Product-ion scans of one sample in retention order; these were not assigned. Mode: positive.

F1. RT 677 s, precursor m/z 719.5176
133.0902:2 173.1166:2 184.0699:10 185.0621:2 215.2336:2 260.1363:2 291.1349:2 318.1833:2 341.8714:2 344.7478:2 358.1473:3 387.2600:2 393.2924:3 431.2313:2 522.4606:2 592.4377:2 610.1008:2 719.5182:100

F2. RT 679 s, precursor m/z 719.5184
184.0704:7 201.1222:1 212.0464:1 216.1502:1 258.2492:1 263.9266:1 306.2804:1 322.0846:1 354.2382:1 357.0797:1 360.1727:1 428.4124:1 445.7825:1 484.0607:1 517.2169:1 530.6157:1 677.3005:1 719.5183:100

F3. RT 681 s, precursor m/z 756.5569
95.0845:2 146.9827:43 184.0746:100 185.0776:6 186.0780:2 239.2348:2 363.2886:2 441.2408:3 551.5071:12 552.5101:5 553.5180:2 573.4907:16 574.4948:9 575.4957:3 697.4797:20 698.4861:7 698.5529:2 756.5569:24

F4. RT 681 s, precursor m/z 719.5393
170.2002:1 184.0761:3 194.1530:1 282.2943:1 622.3284:1 702.7963:1 707.0870:1 719.5385:100

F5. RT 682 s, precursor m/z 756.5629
125.0000:3 146.9837:38 184.0759:100 185.0801:2 239.2401:2 240.2418:2 339.2935:2 441.2398:5 500.3150:2 551.5098:16 552.5160:4 573.4920:15 574.4959:5 575.4969:2 697.4883:10 698.4871:3 699.4905:2 756.5618:16

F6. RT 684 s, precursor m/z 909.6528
145.9486:5 177.1150:5 187.1171:5 252.0958:5 283.0215:18 283.9972:5 295.1659:4 305.9827:6 364.2087:5 478.3293:5 483.7846:4 526.3269:5 609.5170:5 649.5107:4 650.5198:5 662.3488:4 907.4607:6 909.6505:100

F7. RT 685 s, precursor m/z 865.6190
145.0987:2 186.1031:2 310.2272:2 321.1006:2 344.6776:2 347.2101:2 352.2097:2 395.7435:2 478.3230:2 526.3322:2 533.8083:2 536.4293:2 538.0880:2 551.4913:2 583.2341:2 592.4825:2 603.5336:4 865.6197:100

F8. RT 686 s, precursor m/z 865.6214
173.0923:1 174.1216:1 177.1061:1 184.0736:2 204.0904:1 214.1146:1 258.2524:1 266.9153:1 478.3588:1 506.3540:1 548.3358:1 603.5292:3 604.5377:1 605.5507:1 621.7941:1 650.3219:1 839.6650:1 865.6204:100

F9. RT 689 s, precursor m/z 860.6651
117.0899:61 133.0838:73 138.0490:45 169.1968:89 177.1102:72 213.2229:86 221.1389:51 221.2083:45 257.2453:58 283.0219:57 301.2701:100 305.9836:53 584.5070:61 599.5029:75 601.5195:76 604.5394:63 858.5278:57 858.5768:52

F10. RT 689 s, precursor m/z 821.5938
177.1139:2 184.0719:13 213.2236:2 281.1751:2 410.3966:2 432.7063:2 478.3323:2 479.3351:2 491.4451:2 513.5084:2 575.4926:2 594.7294:2 603.5406:2 640.8215:2 650.5292:2 756.5491:2 791.4527:2 821.5925:100

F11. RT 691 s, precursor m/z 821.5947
105.0677:1 112.0526:1 117.0927:1 146.9790:1 184.0735:8 213.0571:1 282.9445:1 316.0167:1 355.1966:1 366.1399:1 380.8408:1 533.3767:1 615.5129:1 632.7361:1 692.9127:1 704.2079:1 773.5031:1 821.5944:100

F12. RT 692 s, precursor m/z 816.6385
113.1318:4 117.0909:6 124.9985:8 131.0686:5 133.0810:5 169.1929:9 175.1339:4 177.1112:13 184.0730:100 185.0747:12 207.9995:5 213.2204:8 251.1798:5 257.2472:8 301.2742:4 631.5662:7 813.6002:8 816.6415:5

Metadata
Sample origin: Homo sapiens
Acquired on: maXis
Method: aqueous extract, maXis
Material: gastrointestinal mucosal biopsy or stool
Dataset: Human dataset
